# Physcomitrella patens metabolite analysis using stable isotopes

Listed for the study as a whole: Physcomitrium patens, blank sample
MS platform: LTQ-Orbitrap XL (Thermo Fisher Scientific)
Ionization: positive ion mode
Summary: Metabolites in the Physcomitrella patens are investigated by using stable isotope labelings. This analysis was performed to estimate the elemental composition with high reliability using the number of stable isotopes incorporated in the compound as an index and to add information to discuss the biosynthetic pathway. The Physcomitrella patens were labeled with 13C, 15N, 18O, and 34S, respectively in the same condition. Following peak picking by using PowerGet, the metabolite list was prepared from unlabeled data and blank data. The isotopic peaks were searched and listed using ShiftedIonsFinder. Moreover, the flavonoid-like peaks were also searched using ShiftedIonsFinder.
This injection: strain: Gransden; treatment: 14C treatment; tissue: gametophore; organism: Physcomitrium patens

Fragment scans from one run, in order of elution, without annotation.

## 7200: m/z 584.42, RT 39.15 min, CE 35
mz = [569.46,566.32,565.63,551.37,533.28,492.28,474.49,441.47,431.16,391.24,372.87,367.04,360.43,297.34,275.23,270.31,269.17,255.25]
intensity = [15,100,17,16,11,65,10,11,14,10,15,15,26,21,13,11,13,26]

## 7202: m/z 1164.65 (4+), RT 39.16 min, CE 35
mz = [1479.01,1478.39,1477.63,1476.88,1476.19,1441.28,1440.39,1439.36,1438.38,1390.59,1389.47,1388.47,1386.99,1274.88,1273.81,1272.85,934.64,933.59]
intensity = [27,36,100,38,59,16,34,38,20,16,26,23,25,16,18,19,32,24]

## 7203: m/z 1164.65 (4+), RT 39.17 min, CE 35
mz = [1909.48,1477.77,1477.05,1476.31,1438.83,1405.71,1388.30,1387.41,1386.30,1272.93,1272.00,1266.79,1128.55,1110.31,1103.38,1062.03,933.44,610.17]
intensity = [16,14,14,100,66,20,21,18,13,32,28,24,16,16,23,12,45,10]

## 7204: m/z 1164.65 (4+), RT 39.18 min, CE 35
mz = [1909.80,1477.25,1439.06,1406.04,1388.63,1387.59,1385.82,1369.34,1368.47,1293.74,1273.89,1263.86,1138.37,1110.53,1106.41,1103.71,933.98,877.87]
intensity = [48,100,86,25,32,40,26,23,23,27,19,35,17,50,36,19,26,17]

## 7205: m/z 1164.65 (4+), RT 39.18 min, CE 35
mz = [1912.90,1686.20,1535.32,1478.42,1477.65,1440.46,1439.36,1393.51,1388.88,1388.04,1369.54,1216.53,1111.36,1075.74,1058.37,950.21,945.36,935.43]
intensity = [20,17,16,100,51,83,20,16,40,24,18,22,19,17,16,19,24,65]

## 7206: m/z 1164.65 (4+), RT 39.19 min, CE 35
mz = [1476.16,1475.45,1438.51,1437.74,1385.63,1293.42,1272.80,1271.79,1265.65,1223.28,1222.58,1146.61,1137.41,1108.64,1074.59,1058.67,942.54,933.63]
intensity = [100,67,18,21,16,10,8,12,17,9,20,9,10,12,12,10,14,15]

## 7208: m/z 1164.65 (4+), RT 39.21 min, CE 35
mz = [1479.57,1478.60,1477.88,1477.05,1476.25,1475.64,1440.94,1440.02,1439.25,1390.04,1389.16,1387.95,1386.95,1273.76,1108.28,934.69,933.55,932.70]
intensity = [23,75,78,100,43,36,46,39,31,22,26,35,30,29,31,39,26,23]

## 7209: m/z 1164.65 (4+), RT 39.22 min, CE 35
mz = [1910.04,1908.89,1906.25,1477.83,1476.99,1439.71,1438.98,1388.89,1388.11,1273.91,1272.92,1110.70,1108.41,1107.63,1103.77,1050.45,935.25,933.84]
intensity = [43,17,21,51,100,17,61,17,21,21,29,17,38,18,29,23,20,17]

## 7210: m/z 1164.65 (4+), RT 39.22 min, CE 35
mz = [1908.69,1476.45,1475.44,1444.47,1438.61,1437.92,1404.83,1388.32,1386.36,1303.24,1272.80,1269.18,1220.91,1110.66,1101.21,1028.99,934.10,642.43]
intensity = [13,100,46,9,10,29,11,13,9,13,21,16,11,10,11,10,22,10]

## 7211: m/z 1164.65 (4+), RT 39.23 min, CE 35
mz = [1910.72,1892.95,1479.02,1478.31,1434.51,1395.12,1391.21,1389.28,1331.87,1274.71,1266.56,1215.71,1148.02,1139.81,1111.04,1109.52,1080.76,932.19]
intensity = [26,30,45,100,44,30,42,41,32,59,24,40,30,24,32,31,38,39]

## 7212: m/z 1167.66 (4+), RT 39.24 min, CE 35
mz = [1912.91,1894.57,1479.66,1478.96,1473.11,1441.26,1389.09,1388.40,1387.70,1381.56,1274.43,1269.58,1223.66,1134.15,1109.57,998.57,935.96,932.67]
intensity = [71,39,36,100,34,65,42,30,42,35,88,70,26,34,81,26,64,25]

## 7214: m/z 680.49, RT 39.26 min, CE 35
mz = [669.86,663.32,662.28,661.42,660.60,647.34,645.36,644.12,643.28,635.27,633.83,625.34,539.47,518.40,517.27,496.45,478.49,424.37]
intensity = [21,36,100,97,29,19,14,13,16,14,14,21,12,17,12,18,13,20]

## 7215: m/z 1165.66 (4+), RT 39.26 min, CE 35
mz = [1909.83,1502.97,1477.27,1476.57,1474.69,1438.97,1437.88,1386.88,1292.80,1268.68,1248.67,1218.30,1139.20,1110.57,1109.62,1024.89,933.31,886.63]
intensity = [17,9,21,100,10,53,14,12,11,11,9,14,14,10,12,11,16,10]

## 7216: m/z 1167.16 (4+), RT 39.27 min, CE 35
mz = [1913.16,1911.16,1479.74,1478.80,1477.91,1440.22,1435.19,1387.86,1386.80,1368.12,1306.57,1270.02,1259.46,1125.56,1110.16,1108.74,1104.68,935.39]
intensity = [13,38,33,100,59,70,19,36,13,16,21,13,18,21,13,54,27,16]

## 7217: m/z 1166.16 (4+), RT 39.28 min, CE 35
mz = [1911.36,1477.63,1476.87,1471.35,1439.94,1439.19,1388.41,1387.16,1273.82,1273.21,1272.07,1148.51,1111.15,1108.21,1025.51,945.31,933.80,840.19]
intensity = [7,44,100,14,7,22,16,10,9,12,7,8,9,12,8,7,24,8]

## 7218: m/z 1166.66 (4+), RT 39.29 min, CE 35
mz = [1911.60,1910.99,1690.38,1480.92,1478.34,1477.43,1439.79,1438.77,1388.90,1296.75,1274.46,1273.75,1272.98,1223.65,1107.92,1103.93,1034.90,935.67]
intensity = [15,14,15,15,77,85,100,16,22,16,22,15,24,26,19,26,14,14]

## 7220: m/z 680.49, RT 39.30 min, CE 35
mz = [670.43,663.38,662.28,661.40,660.58,648.79,644.61,635.04,631.34,629.31,620.20,609.61,599.52,521.56,518.44,517.48,496.33,424.32]
intensity = [19,43,100,76,43,22,27,12,14,17,19,17,19,16,24,28,34,42]

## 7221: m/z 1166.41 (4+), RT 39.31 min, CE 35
mz = [1477.62,1476.86,1447.16,1440.37,1439.44,1405.88,1388.72,1386.75,1296.02,1274.58,1273.80,1220.41,1112.14,1110.60,1108.27,1079.85,1035.04,934.55]
intensity = [71,74,13,15,100,14,17,12,11,14,31,11,12,18,15,14,9,21]

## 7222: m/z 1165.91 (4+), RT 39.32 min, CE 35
mz = [1908.79,1833.69,1587.62,1477.11,1439.68,1439.01,1406.72,1389.03,1386.54,1273.70,1273.00,1218.20,1147.36,1138.90,1111.07,1108.50,1103.57,935.00]
intensity = [14,16,16,100,37,33,20,24,29,28,34,21,16,17,22,15,17,31]

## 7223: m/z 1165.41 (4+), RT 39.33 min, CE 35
mz = [1549.49,1477.11,1476.28,1438.77,1432.80,1406.07,1389.04,1386.99,1368.40,1272.56,1261.38,1222.83,1219.29,1214.24,1109.58,934.00,933.00,932.23]
intensity = [16,26,100,62,31,21,22,30,20,30,19,16,20,17,13,37,18,19]

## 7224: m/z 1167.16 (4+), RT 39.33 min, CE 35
mz = [1912.48,1532.83,1479.47,1478.46,1473.13,1440.93,1388.77,1368.81,1274.58,1273.56,1226.70,1225.11,1148.17,1111.65,1104.68,1076.64,1011.20,934.25]
intensity = [27,26,61,100,19,32,42,19,53,19,23,30,20,23,28,29,19,26]

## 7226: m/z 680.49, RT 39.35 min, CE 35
mz = [663.31,662.21,661.15,651.86,644.50,643.36,633.71,612.14,539.43,517.72,515.43,500.29,499.25,497.08,496.08,478.48,424.24,339.50]
intensity = [26,48,100,11,16,17,13,11,13,21,13,18,16,12,17,12,19,13]

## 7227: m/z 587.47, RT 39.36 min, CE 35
mz = [569.46,551.60,531.52,517.32,513.49,503.32,495.36,489.45,477.48,475.43,471.43,463.30,461.36,397.35,335.21,333.35,311.41,309.25]
intensity = [100,6,5,5,11,7,24,11,13,9,4,4,5,5,5,4,4,5]

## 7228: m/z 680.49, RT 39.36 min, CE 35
mz = [672.19,663.38,653.01,649.43,633.65,621.66,598.65,539.75,534.32,525.55,519.40,518.07,497.53,496.34,479.42,425.45,424.30,421.30]
intensity = [14,100,9,26,16,13,10,9,9,8,10,17,9,9,12,16,26,9]

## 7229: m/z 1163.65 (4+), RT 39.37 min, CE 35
mz = [1866.74,1835.06,1743.28,1476.96,1476.01,1445.31,1444.29,1443.46,1438.74,1386.71,1272.55,1107.78,1099.72,1063.56,1023.56,934.84,934.05,886.10]
intensity = [30,41,23,66,62,27,23,28,100,24,45,34,32,28,29,40,40,35]

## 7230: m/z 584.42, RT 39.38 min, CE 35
mz = [566.44,565.51,551.42,548.39,492.38,491.52,474.33,441.29,360.31,345.33,297.24,275.21,270.13,269.27,255.21,223.24,221.27,183.25]
intensity = [95,26,17,20,100,34,10,10,19,11,19,10,18,13,24,12,12,11]

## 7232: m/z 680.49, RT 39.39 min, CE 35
mz = [663.45,662.28,661.15,654.44,645.04,644.37,634.61,633.32,621.83,609.29,597.74,540.59,537.37,535.55,517.33,496.41,478.32,424.33]
intensity = [35,100,82,15,17,15,23,15,15,17,17,15,15,17,24,24,16,31]

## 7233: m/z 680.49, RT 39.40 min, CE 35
mz = [664.79,663.41,662.80,649.16,623.69,607.01,583.60,553.36,519.41,496.38,467.79,442.96,439.17,425.54,424.72,358.45,327.24,281.47]
intensity = [20,100,49,38,34,19,17,13,20,22,21,14,16,12,53,13,19,13]

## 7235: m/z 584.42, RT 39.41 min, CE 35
mz = [569.35,566.42,565.70,551.47,548.38,533.41,492.37,491.55,441.24,360.35,345.25,319.34,297.26,275.30,270.29,255.16,221.06,209.22]
intensity = [15,100,23,17,18,14,87,39,15,22,17,12,24,18,14,36,16,13]

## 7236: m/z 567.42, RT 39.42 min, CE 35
mz = [549.33,531.44,493.46,487.44,475.34,474.52,445.49,427.31,361.31,359.53,349.34,345.23,337.27,333.20,283.25,225.23,219.08,197.18]
intensity = [100,12,5,7,19,4,4,9,4,4,7,10,9,5,3,3,4,4]

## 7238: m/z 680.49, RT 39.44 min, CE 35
mz = [669.80,663.39,662.44,661.31,645.45,635.43,625.68,607.55,538.36,517.34,516.52,499.28,496.47,478.46,425.61,424.37,357.46,255.08]
intensity = [19,28,49,100,16,13,13,15,20,16,14,13,27,24,15,23,13,15]

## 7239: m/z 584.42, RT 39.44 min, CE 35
mz = [566.39,565.67,551.41,548.25,533.41,492.39,491.42,474.46,431.21,367.15,363.27,360.29,297.26,275.25,270.31,269.28,255.17,237.33]
intensity = [100,19,13,18,11,95,31,14,13,12,12,18,26,24,17,14,28,13]

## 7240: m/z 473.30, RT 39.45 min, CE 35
mz = [455.38,454.34,437.35,436.34,419.34,418.48,401.39,363.33,345.28,344.42,327.25,311.29,310.29,309.36,236.20,235.21,219.27,218.29]
intensity = [100,41,52,14,63,15,13,13,22,12,22,98,71,27,19,13,16,19]

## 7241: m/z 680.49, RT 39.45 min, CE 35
mz = [671.97,663.28,649.47,645.43,637.30,621.27,599.79,583.14,580.51,540.11,519.16,498.33,497.24,496.32,425.25,424.28,365.90,335.36]
intensity = [24,100,60,50,24,25,26,16,29,24,16,34,29,35,36,55,15,17]

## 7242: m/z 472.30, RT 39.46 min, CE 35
mz = [454.17,436.38,418.23,400.37,380.22,362.25,352.23,344.24,338.31,326.30,310.33,309.31,308.27,236.30,235.21,234.28,218.24,217.27]
intensity = [100,57,64,10,9,10,6,17,7,17,94,43,8,18,14,6,21,16]

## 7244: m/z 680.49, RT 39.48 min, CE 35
mz = [663.27,662.28,661.21,660.19,644.35,643.64,634.80,617.19,608.65,580.57,539.25,538.43,518.44,517.31,496.30,425.29,424.31,369.28]
intensity = [33,100,83,21,18,36,16,24,20,16,23,16,33,18,48,17,43,16]

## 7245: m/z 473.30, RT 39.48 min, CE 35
mz = [455.38,454.49,437.28,436.50,419.36,401.42,381.29,363.27,345.35,327.35,311.26,310.33,309.27,237.31,236.17,219.25,218.31,217.22]
intensity = [100,30,51,13,68,12,9,11,17,15,85,74,29,14,16,14,20,11]

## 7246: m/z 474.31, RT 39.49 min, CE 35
mz = [456.22,455.22,438.33,437.38,420.39,419.43,346.37,345.35,328.28,312.29,311.24,310.27,309.31,238.22,237.19,236.26,219.19,218.19]
intensity = [100,33,54,16,53,23,13,11,14,60,87,38,13,11,17,15,20,13]

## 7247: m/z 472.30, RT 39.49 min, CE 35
mz = [454.24,453.57,436.30,418.30,400.42,380.20,362.27,352.39,344.36,326.32,310.36,309.36,308.49,278.32,236.25,235.29,218.22,217.22]
intensity = [90,12,56,61,10,10,10,8,20,17,100,45,12,6,17,12,27,13]

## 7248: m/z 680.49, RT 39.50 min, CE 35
mz = [672.33,663.78,663.04,645.40,640.03,637.37,635.14,627.77,621.51,540.51,519.58,497.33,496.38,470.02,425.45,424.31,338.40,253.11]
intensity = [15,18,100,15,8,9,14,9,12,14,18,23,24,13,8,22,10,9]

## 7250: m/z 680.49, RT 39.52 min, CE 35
mz = [669.92,663.30,662.32,661.31,660.37,645.13,642.84,634.66,630.11,587.59,553.19,518.14,517.36,516.28,497.54,496.35,425.39,424.34]
intensity = [38,70,75,100,54,33,59,32,27,27,50,44,68,45,55,38,40,61]

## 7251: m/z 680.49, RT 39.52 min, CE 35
mz = [663.42,649.24,635.18,621.22,618.82,560.81,558.42,540.40,518.53,509.24,498.55,497.34,496.29,436.75,425.17,424.25,369.49,360.94]
intensity = [100,27,20,19,22,23,17,16,20,13,22,36,52,24,28,16,16,15]

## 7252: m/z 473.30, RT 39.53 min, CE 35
mz = [455.15,437.25,419.31,418.69,401.26,381.32,363.22,345.28,327.21,311.40,310.48,309.30,237.31,236.22,235.20,219.21,218.26,217.31]
intensity = [100,57,56,7,11,8,9,12,12,58,64,15,12,13,9,15,12,9]

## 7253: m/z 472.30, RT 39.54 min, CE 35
mz = [454.28,453.62,436.36,418.29,400.36,380.28,362.29,352.12,344.28,326.32,310.25,309.45,308.33,236.21,235.24,218.18,217.24,216.29]
intensity = [100,11,66,56,11,10,14,9,28,21,92,41,11,15,12,31,17,9]

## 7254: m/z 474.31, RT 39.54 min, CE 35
mz = [456.28,455.50,438.34,420.38,402.44,382.35,346.35,328.30,312.26,311.34,310.42,309.53,237.23,236.19,235.30,220.21,219.29,218.21]
intensity = [100,25,61,60,9,10,19,13,64,80,38,12,18,15,9,14,15,12]

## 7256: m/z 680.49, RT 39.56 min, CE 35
mz = [663.60,662.45,661.36,660.64,647.50,643.41,579.01,517.43,516.22,499.70,497.34,496.43,478.39,455.29,453.42,425.56,424.36,342.52]
intensity = [49,100,100,29,25,60,42,29,36,26,32,35,28,28,35,26,28,26]

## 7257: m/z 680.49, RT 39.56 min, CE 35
mz = [663.31,662.39,645.41,625.08,621.85,565.73,551.25,519.38,518.32,497.40,496.43,479.42,438.54,425.40,424.32,396.54,369.56,251.11]
intensity = [100,34,33,23,28,22,25,43,22,18,75,38,19,55,60,31,23,21]

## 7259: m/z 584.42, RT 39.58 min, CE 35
mz = [570.31,569.48,566.42,565.77,551.40,492.39,491.67,431.39,373.25,367.36,360.27,297.36,270.25,269.21,261.17,255.28,223.23,209.16]
intensity = [14,18,100,30,18,93,40,16,13,13,21,27,20,14,14,31,14,14]

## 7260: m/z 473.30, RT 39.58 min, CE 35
mz = [455.24,437.26,419.39,401.37,381.34,363.25,345.30,344.46,327.24,326.33,311.37,310.26,309.19,237.24,236.29,235.26,219.30,218.19]
intensity = [100,51,63,7,7,8,12,7,14,7,81,46,12,12,11,10,10,12]

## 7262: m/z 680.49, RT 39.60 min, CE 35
mz = [663.45,662.52,661.49,660.44,644.28,643.55,581.24,540.34,536.16,500.19,497.30,496.39,478.23,463.16,436.27,425.46,424.26,405.32]
intensity = [50,71,76,46,55,38,21,19,26,18,48,100,17,17,17,29,54,25]

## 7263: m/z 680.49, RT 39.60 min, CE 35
mz = [663.77,663.12,625.22,619.77,540.64,509.35,503.48,497.23,496.30,478.42,464.20,425.26,424.38,399.23,383.42,363.63,351.29,216.14]
intensity = [21,100,14,22,21,12,30,56,74,26,10,62,39,9,11,14,21,12]

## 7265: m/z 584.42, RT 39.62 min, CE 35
mz = [569.48,566.46,565.51,548.28,492.38,491.55,474.53,426.44,367.21,360.28,297.32,275.20,271.19,270.26,269.25,257.27,255.20,221.18]
intensity = [14,100,14,12,89,29,9,9,10,18,14,12,10,10,9,9,21,14]

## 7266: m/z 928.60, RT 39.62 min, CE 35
mz = [910.61,909.97,896.30,892.64,883.63,874.87,766.60,765.44,745.47,629.22,587.48,569.23,512.44,495.52,463.68,393.22,335.31,303.23]
intensity = [5,11,6,6,6,6,6,6,4,3,100,10,3,5,3,10,12,7]

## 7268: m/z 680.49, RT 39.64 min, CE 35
mz = [663.37,662.56,661.91,661.09,659.28,647.60,616.29,613.70,599.20,524.53,517.52,516.38,509.31,497.58,496.23,493.13,424.32,386.86]
intensity = [21,62,28,100,36,23,32,19,19,19,30,23,21,47,83,29,24,18]

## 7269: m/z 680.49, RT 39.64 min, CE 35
mz = [672.74,663.34,645.43,621.63,599.56,549.35,539.51,519.51,497.20,496.38,490.34,480.44,461.33,425.45,424.33,419.33,351.41,299.65]
intensity = [8,100,19,13,15,8,14,15,16,53,10,12,9,34,25,9,9,10]

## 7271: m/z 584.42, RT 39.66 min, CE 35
mz = [566.40,565.31,551.39,548.37,492.52,491.60,474.29,367.34,363.34,360.36,297.26,275.24,270.22,269.29,257.26,255.30,221.16,208.99]
intensity = [86,13,15,15,100,58,11,13,12,18,23,17,10,12,10,25,11,11]

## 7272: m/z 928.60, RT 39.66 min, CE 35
mz = [915.89,910.14,892.07,870.06,800.71,766.76,748.68,731.17,660.04,599.14,587.37,569.45,513.51,495.39,489.53,487.02]
intensity = [2,7,3,2,4,3,3,4,3,2,100,12,2,3,4,2]

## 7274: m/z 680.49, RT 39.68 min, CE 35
mz = [663.15,662.24,661.22,648.21,645.72,644.35,626.38,624.08,587.83,563.45,539.28,518.05,516.98,498.36,497.25,496.33,478.23,424.38]
intensity = [38,100,54,20,16,23,34,22,23,20,20,31,24,22,25,81,60,42]

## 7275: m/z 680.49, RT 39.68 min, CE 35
mz = [672.20,663.51,645.34,623.56,621.18,620.22,540.47,498.45,497.30,496.49,478.35,425.40,424.30,378.39,351.27,278.19,222.90,216.35]
intensity = [57,100,22,17,35,23,23,17,57,53,49,36,61,18,24,35,18,15]

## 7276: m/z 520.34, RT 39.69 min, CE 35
mz = [504.39,503.39,186.15,185.11,184.10]
intensity = [52,50,2,20,100]
